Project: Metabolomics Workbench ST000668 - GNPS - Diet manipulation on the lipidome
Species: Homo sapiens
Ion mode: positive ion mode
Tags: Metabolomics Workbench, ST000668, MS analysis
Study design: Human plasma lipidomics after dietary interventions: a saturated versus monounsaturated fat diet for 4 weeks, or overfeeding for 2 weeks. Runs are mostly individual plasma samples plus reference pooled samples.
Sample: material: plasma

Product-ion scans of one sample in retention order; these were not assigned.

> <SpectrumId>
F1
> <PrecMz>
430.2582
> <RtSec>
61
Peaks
304.2993:100%
133.0643:30%
423.1558:17%
212.2367:15%
251.1268:10%
430.2567:7%
299.2601:5%
423.2010:3%
119.0851:3%
385.1986:3%
88.1139:2%
350.1066:2%
423.3303:2%
413.2005:2%
406.1652:2%
120.0883:1%
235.1349:1%
369.3523:1%
278.0886:1%

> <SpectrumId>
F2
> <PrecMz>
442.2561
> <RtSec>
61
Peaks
304.2985:100%
133.0636:21%
442.2616:20%
251.1247:17%
423.1585:16%
212.2365:15%
119.0841:15%
263.1258:15%
397.2023:11%
430.2542:9%
369.2509:3%
413.2013:3%
135.0777:3%
299.2596:2%
430.3391:2%
406.1646:2%
305.6943:2%
327.0026:2%
430.2872:1%
385.1964:1%
277.0898:1%

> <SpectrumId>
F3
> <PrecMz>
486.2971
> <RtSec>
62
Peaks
304.2981:100%
473.2634:80%
397.1970:19%
263.1292:19%
251.1269:16%
442.2609:16%
423.1573:14%
473.3351:13%
212.2359:12%
430.2567:12%
395.1866:6%
135.0764:5%
451.3708:5%
415.3560:4%
469.2528:4%
423.3317:4%
469.3829:3%
133.0635:3%
385.2069:3%
279.1169:3%
88.1127:2%
442.2870:2%
423.1793:2%
187.1154:2%
173.0981:2%
299.2637:2%
217.1210:2%
486.2942:2%
119.0822:2%
433.3682:2%
135.1181:1%
129.0589:1%
423.1265:1%
102.1383:1%

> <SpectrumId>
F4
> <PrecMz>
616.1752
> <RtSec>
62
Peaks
616.1749:100%
542.3215:43%
518.3235:25%
184.0724:18%
557.1614:10%
502.3143:5%
473.2637:4%
304.2994:4%
515.3084:3%
524.3121:2%
500.3134:2%
442.2583:2%
457.2503:1%
258.1090:1%
469.1143:1%
230.2466:1%
397.2023:1%
525.1888:1%
415.2167:1%
501.2160:1%
263.1273:1%
415.3571:1%
423.1549:1%
498.1439:1%
486.2961:1%
515.3627:1%
599.4326:1%
251.1264:1%

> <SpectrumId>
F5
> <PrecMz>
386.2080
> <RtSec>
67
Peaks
270.3141:100%
313.1187:25%
215.1425:11%
386.2095:10%
219.1375:9%
369.1847:8%
173.1311:6%
149.0235:5%
159.0789:5%
133.0639:5%
201.1275:4%
173.0936:3%
373.1736:3%
119.0849:3%
57.0717:2%
145.1013:2%
187.1477:2%
157.1003:2%
313.2114:2%
205.0844:2%
219.1018:2%
158.1887:2%
183.1141:2%
159.1155:1%
171.1142:1%
131.0838:1%
88.1136:1%
187.1131:1%
200.1202:1%
313.2367:1%

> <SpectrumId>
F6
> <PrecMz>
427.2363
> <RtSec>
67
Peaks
270.3148:100%
313.1190:49%
215.1425:28%
386.2077:21%
59.0623:18%
427.2310:16%
219.1368:15%
369.1867:14%
173.1324:13%
159.0795:11%
373.1772:9%
201.1266:8%
173.0950:6%
145.1018:4%
386.2409:4%
187.1126:4%
157.0992:4%
183.1162:3%
133.0628:3%
386.3290:3%
333.2798:3%
313.1812:3%
369.2131:2%
219.1012:2%
205.0879:2%
149.0193:2%
133.0746:2%
257.0537:2%
369.1283:2%
351.1932:1%
386.3645:1%
159.1164:1%
88.1134:1%
262.9856:1%
386.2654:1%
386.2932:1%

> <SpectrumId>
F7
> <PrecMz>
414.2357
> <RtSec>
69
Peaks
397.1989:100%
274.2720:48%
119.0846:44%
318.2996:38%
135.0794:35%
263.1270:34%
133.0639:21%
301.1418:18%
207.1001:18%
321.2408:17%
149.0223:15%
256.2634:12%
324.2151:8%
279.0888:8%
279.1563:8%
199.1120:6%
149.0959:6%
171.1155:6%
209.0800:5%
201.1255:4%
157.0989:4%
129.0516:4%
145.1001:4%
219.0533:4%
156.0899:4%
321.1492:3%
205.0814:3%
161.0959:3%
133.1046:3%
117.0694:3%
324.2432:3%
217.1199:3%
101.0237:2%
147.1227:2%
321.2661:2%
223.1062:2%

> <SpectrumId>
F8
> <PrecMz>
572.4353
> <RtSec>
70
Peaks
494.3215:100%
184.0723:49%
397.1991:23%
476.3103:10%
274.2720:6%
423.3280:4%
318.2993:4%
440.3553:4%
263.1264:4%
572.4352:4%
321.2402:4%
124.9989:2%
207.1011:2%
256.2641:2%
301.1408:2%
417.2381:1%
324.2189:1%
555.4177:1%
311.2531:1%

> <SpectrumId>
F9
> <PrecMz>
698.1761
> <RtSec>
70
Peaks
494.3198:100%
656.1632:23%
576.4043:22%
184.0723:22%
397.2017:17%
698.1772:15%
476.3161:7%
572.4413:7%
537.4069:5%
559.3805:5%
274.2713:4%
263.1266:4%
440.3558:3%
321.2353:3%
311.2574:2%
318.2960:2%
423.3174:2%
498.1469:2%
626.1428:2%
177.1094:2%
555.3977:2%
233.1976:2%
133.0863:2%
447.2482:2%
521.1314:2%
209.1177:1%
612.1790:1%
199.1083:1%
279.1580:1%
165.0922:1%

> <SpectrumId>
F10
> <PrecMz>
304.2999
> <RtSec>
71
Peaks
304.2993:100%
212.2368:17%
91.0556:10%
58.0676:3%

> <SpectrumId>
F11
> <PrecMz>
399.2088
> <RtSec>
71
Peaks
304.2982:100%
397.1989:71%
207.1006:31%
135.0790:23%
263.1268:21%
212.2352:14%
133.0635:13%
119.0845:6%
199.1098:5%
149.0927:5%
145.0993:5%
157.0996:4%
399.2088:4%
161.0977:4%
171.1154:3%
217.1196:3%
133.1019:2%
299.1599:2%
143.0842:2%
173.0930:2%
215.1133:2%
137.0874:2%
208.1039:2%
156.0926:2%
305.0435:1%
380.3080:1%
199.0728:1%
142.0774:1%
129.0543:1%
136.0842:1%
245.1168:1%
135.8755:1%
120.0863:1%
303.3325:1%
128.0595:1%

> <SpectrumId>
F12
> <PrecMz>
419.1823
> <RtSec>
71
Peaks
304.2983:100%
397.1985:93%
419.1831:35%
263.1266:25%
207.1004:23%
212.2354:12%
135.0788:8%
399.2303:6%
399.2484:6%
399.3150:5%
145.1035:5%
199.1103:5%
133.0643:4%
171.1187:4%
399.2041:4%
199.0736:3%
217.1200:3%
156.0938:2%
265.1366:2%
159.0811:2%
299.1562:2%
157.1034:2%
399.2763:2%
133.0738:2%
130.0759:2%
171.1242:2%
380.3117:1%
161.0969:1%
136.0923:1%
239.1501:1%
134.0725:1%
133.1040:1%

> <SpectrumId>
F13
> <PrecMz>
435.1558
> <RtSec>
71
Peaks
397.2000:100%
304.2983:92%
419.1792:55%
435.1556:32%
207.1010:24%
263.1283:22%
212.2369:15%
399.2473:12%
199.1116:7%
399.2070:6%
397.2962:6%
299.1655:5%
419.2469:5%
135.0816:3%
304.3276:3%
161.0907:3%
264.1314:3%
395.9386:3%
199.0695:3%
133.0614:2%
157.0977:2%
267.1355:2%
265.1402:2%
419.3380:2%
149.0963:2%
217.1177:2%
209.1109:2%
356.9750:2%
293.1715:2%
119.0791:1%
410.3392:1%
399.1869:1%

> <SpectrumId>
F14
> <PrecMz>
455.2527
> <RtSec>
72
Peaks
397.1994:100%
59.0612:51%
304.2983:36%
263.1261:33%
435.1555:25%
442.2543:20%
419.1791:16%
207.1015:15%
455.2514:12%
442.3385:9%
399.2500:6%
199.1187:6%
135.0782:6%
397.3061:4%
171.1150:4%
133.0666:4%
435.2077:4%
119.0849:3%
212.2333:3%
157.0989:3%
399.2026:3%
399.2261:2%
299.1647:2%
397.2349:2%
291.1504:2%
187.1115:2%
173.0952:2%
442.2166:2%
435.3040:2%
244.2835:2%
395.9288:1%
145.0989:1%
312.9825:1%
149.0966:1%

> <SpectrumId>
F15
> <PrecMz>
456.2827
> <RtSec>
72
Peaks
397.1989:100%
304.2975:44%
419.1835:37%
456.2840:36%
435.1560:29%
263.1268:27%
59.0624:20%
156.1375:20%
442.2629:16%
207.1017:11%
212.2367:4%
399.2030:3%
401.3306:3%
60.0645:3%
60.0822:3%
88.1132:2%
161.0972:2%
157.0972:2%
419.2513:2%
133.0598:2%
399.2467:2%
145.1046:2%
171.1148:2%
199.1113:2%
299.1633:2%
439.3084:1%
421.3389:1%
419.3799:1%
375.3203:1%
135.0794:1%
245.1158:1%
435.2901:1%
419.2426:1%
199.1187:1%
233.1156:1%
412.9435:1%

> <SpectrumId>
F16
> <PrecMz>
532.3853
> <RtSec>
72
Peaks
520.3384:100%
184.0726:66%
532.3879:14%
502.3300:4%
397.2012:3%
515.3574:3%
456.2808:2%
124.9989:1%

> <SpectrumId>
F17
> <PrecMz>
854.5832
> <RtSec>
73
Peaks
854.5802:100%
520.3365:39%
532.3896:13%
184.0728:7%
837.5553:6%
532.2811:4%
515.3569:2%
133.0857:2%
291.2304:2%
502.3267:2%
177.1117:2%
473.2049:1%
247.2055:1%
403.2309:1%
397.1949:1%
221.1371:1%
456.2831:1%
335.2563:1%
277.2120:1%
514.3860:1%
175.0945:1%

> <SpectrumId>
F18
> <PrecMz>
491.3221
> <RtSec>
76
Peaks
465.2214:100%
405.1645:60%
491.3196:50%
465.2458:45%
133.0645:36%
231.1047:8%
184.0690:6%
237.0596:2%
131.0839:2%

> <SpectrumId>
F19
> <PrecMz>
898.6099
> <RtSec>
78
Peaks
810.5540:100%
898.6039:37%
678.4767:21%
793.5301:10%
661.4521:3%
634.4529:3%
881.5769:2%
291.2317:2%
133.0851:2%
618.1857:1%
177.1114:1%

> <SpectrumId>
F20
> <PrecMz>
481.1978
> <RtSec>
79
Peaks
298.3461:100%
371.1984:26%
481.2011:15%
159.0207:5%
186.2200:2%
275.1395:2%
300.2311:2%
342.2544:1%
215.0835:1%
158.1895:1%
149.0206:1%
211.0652:1%

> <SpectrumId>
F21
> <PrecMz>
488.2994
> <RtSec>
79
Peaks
482.3228:100%
298.3464:92%
184.0729:49%
133.0640:44%
249.1114:40%
371.1979:29%
488.2952:24%
481.1956:21%
464.3108:9%
119.0849:9%
309.1666:8%
135.0802:8%
231.1006:7%
471.2778:7%
415.2065:6%
481.2802:5%
482.1899:5%
291.1583:5%
425.2334:4%
299.2617:4%
177.1256:3%
465.3733:3%
186.2216:3%
141.0890:3%
482.4010:3%
233.1165:2%
215.0812:2%
482.2362:2%
482.2071:2%
447.3688:2%
436.1588:2%
124.9990:2%
151.0724:2%
159.1141:2%
342.3732:2%
283.1754:2%

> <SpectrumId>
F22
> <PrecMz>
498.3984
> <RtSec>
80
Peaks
494.3222:100%
184.0727:40%
482.3249:20%
298.3449:13%
249.1127:11%
498.4001:8%
476.3094:8%
488.3000:8%
371.1967:7%
481.2000:5%
327.2017:5%
309.1685:4%
471.2773:3%
482.2089:3%
481.3760:3%
464.3144:3%
133.0847:2%
231.1019:2%
177.1172:2%
417.3589:1%
488.3841:1%
311.2575:1%
125.0022:1%
453.1539:1%
425.2276:1%
133.0651:1%
465.3557:1%
291.1596:1%

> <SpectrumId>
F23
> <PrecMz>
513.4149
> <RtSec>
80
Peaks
494.3229:100%
482.3245:34%
184.0732:32%
498.3947:17%
298.3464:14%
249.1115:14%
476.3108:11%
327.1993:7%
371.1998:7%
481.1980:7%
488.3083:6%
488.2943:6%
481.3728:5%
464.3113:4%
299.2606:4%
309.1651:3%
498.3246:3%
482.2115:3%
453.1502:3%
311.2572:3%
133.0881:2%
415.2316:2%
291.1583:2%
415.2006:2%
471.2700:2%
177.1111:2%
492.7364:2%
481.2391:1%
59.0602:1%
417.2379:1%
494.4083:1%
494.2586:1%
482.3676:1%
478.3973:1%
258.1099:1%
453.1908:1%

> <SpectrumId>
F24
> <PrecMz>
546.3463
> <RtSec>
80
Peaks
494.3214:100%
546.3423:94%
526.2909:47%
184.0726:30%
482.3245:29%
526.3463:25%
385.2747:20%
529.3703:18%
498.3990:15%
476.3155:13%
298.3460:11%
467.2713:10%
185.0748:10%
327.2013:7%
133.0847:7%
488.3005:7%
508.2788:7%
291.2312:7%
371.2005:6%
403.2300:6%
481.1916:6%
177.1126:5%
247.2030:5%
249.1090:5%
528.3313:5%
526.4214:4%
104.1081:4%
453.1552:4%
513.4210:4%
186.0781:3%
354.2807:3%
299.2573:3%
471.2797:3%
165.0894:3%
513.3600:3%
513.2945:3%

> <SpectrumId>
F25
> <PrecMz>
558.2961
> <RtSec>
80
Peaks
558.2941:100%
546.3408:32%
494.3224:23%
546.3963:21%
499.2183:19%
526.2908:9%
529.3705:9%
184.0729:9%
526.3430:6%
482.3223:6%
104.1082:5%
385.2737:3%
488.2940:3%
546.2730:3%
298.3489:3%
528.3383:3%
498.3950:3%
291.2311:3%
185.0758:2%
476.3112:2%
467.2755:2%
508.2841:2%
247.2074:2%
481.2017:1%
403.2304:1%
371.1989:1%
186.0777:1%
354.2809:1%
327.2036:1%
513.3457:1%
544.5923:1%
482.1909:1%
249.1139:1%
496.3971:1%
403.2419:1%
86.0976:1%

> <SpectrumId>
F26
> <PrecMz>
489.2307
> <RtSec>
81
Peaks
478.2942:100%
337.2732:82%
460.2884:29%
133.0642:18%
489.2235:17%
59.0627:16%
134.0688:14%
310.1642:13%
478.3239:10%
120.0877:7%
478.2228:7%
480.0517:6%
250.1141:6%
119.0853:5%
249.1114:5%
306.2989:5%
426.2299:4%
417.2335:4%
484.4745:3%
479.8817:3%
479.2264:3%
59.0718:3%
136.0865:2%
135.0807:2%
137.1331:2%
479.5308:1%
479.7162:1%
460.3106:1%
436.4036:1%

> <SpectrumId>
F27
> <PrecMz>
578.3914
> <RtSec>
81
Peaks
520.3377:100%
184.0729:69%
502.3273:13%
124.9989:4%
578.3865:4%
337.2732:3%
443.2553:2%
451.1615:1%

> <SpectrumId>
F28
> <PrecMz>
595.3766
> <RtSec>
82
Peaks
520.3372:100%
184.0720:27%
595.3790:12%
502.3274:12%
578.3943:5%
451.1598:3%
337.2694:2%
561.2660:2%
443.2522:1%
518.6819:1%
395.0971:1%

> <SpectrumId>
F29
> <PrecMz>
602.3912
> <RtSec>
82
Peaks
520.3370:100%
595.3795:29%
184.0716:17%
502.3274:13%
544.3354:9%
578.3900:8%
602.3856:3%
443.2544:3%
337.2703:2%
451.1682:2%
544.3640:2%
520.2782:1%
533.2552:1%

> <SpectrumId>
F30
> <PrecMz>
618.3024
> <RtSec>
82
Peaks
520.3362:100%
618.3071:37%
595.3783:28%
544.3389:26%
184.0723:17%
502.3323:13%
602.3321:7%
558.2859:6%
578.3814:5%
502.2604:3%
578.3109:2%
451.1634:2%
483.2575:2%
473.1977:2%
443.2487:2%
602.4608:1%
337.2732:1%
559.1625:1%
443.1868:1%
578.4159:1%
602.2696:1%

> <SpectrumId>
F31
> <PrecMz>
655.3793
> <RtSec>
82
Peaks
520.3371:100%
618.3045:50%
655.3782:39%
618.1781:25%
595.3766:22%
544.3371:21%
558.2880:12%
502.3223:12%
184.0721:9%
578.3972:8%
602.3337:6%
502.2555:6%
618.4489:5%
451.1567:4%
559.1638:3%
337.2018:3%
473.1944:3%
499.2117:2%
337.2770:2%
602.4070:2%
298.3503:2%
439.1927:1%
578.3143:1%
558.1727:1%
526.3226:1%
561.2984:1%
542.3121:1%
618.2144:1%
602.3845:1%

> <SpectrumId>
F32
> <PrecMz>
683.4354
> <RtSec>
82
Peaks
520.3356:100%
655.3788:78%
683.4323:53%
618.3055:51%
595.3823:24%
544.3372:21%
618.1713:19%
558.2878:12%
502.3243:12%
602.3254:9%
618.4501:7%
184.0701:6%
578.3966:4%
473.2063:3%
502.2681:3%
502.2467:3%
451.1606:3%
678.2473:3%
337.2003:3%
578.3752:3%
443.1796:2%
395.1020:2%
655.2714:1%
595.2961:1%
561.2533:1%
557.3748:1%
499.2103:1%
258.1116:1%
618.3990:1%
602.3022:1%
595.4163:1%
559.1530:1%
559.1646:1%

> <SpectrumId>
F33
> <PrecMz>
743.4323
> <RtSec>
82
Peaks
520.3368:100%
655.3813:82%
683.4298:78%
743.4312:59%
618.2991:45%
595.3757:23%
618.1804:19%
502.3266:15%
544.3370:14%
502.2456:8%
559.1643:7%
542.2996:6%
578.4017:6%
558.2828:6%
602.3915:4%
602.3358:4%
184.0726:4%
618.2142:4%
216.9781:4%
618.4268:3%
602.2991:3%
678.2432:2%
618.3785:2%
595.3181:2%
653.2680:2%
499.2119:2%
558.3037:2%
595.4421:2%
559.4659:2%
518.6762:2%
473.1921:2%
544.3677:2%
379.2512:1%
656.3734:1%
337.2051:1%
595.3302:1%

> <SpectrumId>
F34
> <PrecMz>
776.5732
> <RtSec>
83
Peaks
776.5688:100%
743.4319:26%
683.4286:23%
655.3781:23%
520.3370:21%
618.3047:11%
591.3555:11%
544.3372:6%
595.3743:6%
133.0852:5%
618.1860:4%
177.1132:3%
502.3278:2%
558.2888:2%
774.0679:2%
618.1664:2%
578.3828:1%
542.3175:1%
678.2452:1%
602.3281:1%
602.3853:1%
616.1694:1%
618.4502:1%
499.2148:1%
716.2828:1%
89.0602:1%
353.2142:1%
184.0734:1%
473.1982:1%
616.3191:1%
547.3323:1%
502.2601:1%
617.1788:1%
613.1747:1%
559.1688:1%
618.3665:1%

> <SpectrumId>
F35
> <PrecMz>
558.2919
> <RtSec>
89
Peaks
546.3969:100%
558.2906:89%
546.3522:57%
529.3714:52%
556.4368:50%
521.4212:35%
298.3448:33%
371.2251:25%
499.2167:14%
403.2308:14%
184.0722:12%
291.2318:11%
539.4163:11%
503.4073:9%
133.0855:7%
247.2037:6%
177.1094:5%
391.3530:5%
332.3303:4%
335.2574:4%
528.3444:4%
279.2276:4%
104.1065:3%
523.4290:3%
541.4366:3%
327.1999:3%
498.3501:2%
185.0762:2%
283.1711:2%
209.1152:2%
547.9293:2%
263.2367:2%
393.3763:2%
317.2657:2%
221.1488:1%
255.1520:1%

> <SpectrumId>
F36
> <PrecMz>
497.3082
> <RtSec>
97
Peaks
184.0730:100%
479.3314:19%
185.0755:14%
104.1073:9%
478.3274:8%
124.9992:4%
313.2717:3%
105.1103:3%
314.2762:2%
495.7531:2%
86.0973:2%
258.1099:1%

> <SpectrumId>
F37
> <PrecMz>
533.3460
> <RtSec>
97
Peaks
497.3416:100%
184.0725:41%
185.0752:12%
479.3331:12%
533.3441:7%
496.3380:3%
124.9991:2%
314.2765:2%
313.2722:1%

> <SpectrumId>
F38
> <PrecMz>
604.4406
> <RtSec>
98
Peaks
497.3402:100%
568.3340:81%
577.3675:72%
561.3936:71%
509.2629:36%
546.3506:26%
604.4374:20%
533.3389:14%
479.3270:11%
496.3364:8%
184.0718:7%
587.4089:4%
519.3393:2%
133.0859:2%
185.0730:2%
528.3338:2%
568.4457:2%
146.9806:2%
177.1132:2%
314.2704:2%
313.2671:2%
585.2380:1%
568.4760:1%
363.3006:1%
566.5082:1%
478.3222:1%
497.3847:1%
479.3531:1%
337.2415:1%
587.4396:1%
575.5223:1%
544.3857:1%
509.3097:1%

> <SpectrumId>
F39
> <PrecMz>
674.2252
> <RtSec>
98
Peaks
644.4918:100%
497.3401:22%
459.2780:21%
568.3344:19%
561.3943:17%
648.4656:16%
577.3678:14%
604.4431:11%
546.3503:10%
614.1750:8%
509.2616:7%
616.1760:6%
587.4170:5%
648.3625:4%
479.3279:4%
177.1119:3%
533.3439:3%
631.4285:3%
644.3299:2%
305.2452:2%
184.0708:2%
415.2486:2%
627.4507:2%
604.3759:2%
261.2159:2%
646.2329:2%
674.2233:1%
533.3619:1%
371.2241:1%
627.4711:1%
648.4390:1%
644.3544:1%
133.0865:1%
327.2015:1%
644.8494:1%
631.4505:1%

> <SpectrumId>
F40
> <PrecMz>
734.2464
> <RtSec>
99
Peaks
644.4908:100%
616.1726:83%
497.3398:23%
459.2769:22%
568.3347:20%
561.3944:18%
614.1796:18%
674.2269:17%
577.3686:13%
648.4641:13%
546.3531:11%
734.2399:9%
604.4407:8%
509.2624:6%
631.4407:5%
533.3467:5%
676.2294:3%
479.3288:3%
528.3387:3%
283.1730:2%
415.2490:2%
557.1566:2%
627.4741:2%
644.3110:2%
674.4105:2%
587.4064:2%
518.3124:2%
177.1102:2%
648.3804:2%
437.2086:2%
184.0727:2%
496.3312:2%
674.1715:2%
642.4340:2%
631.4728:2%
627.4506:2%
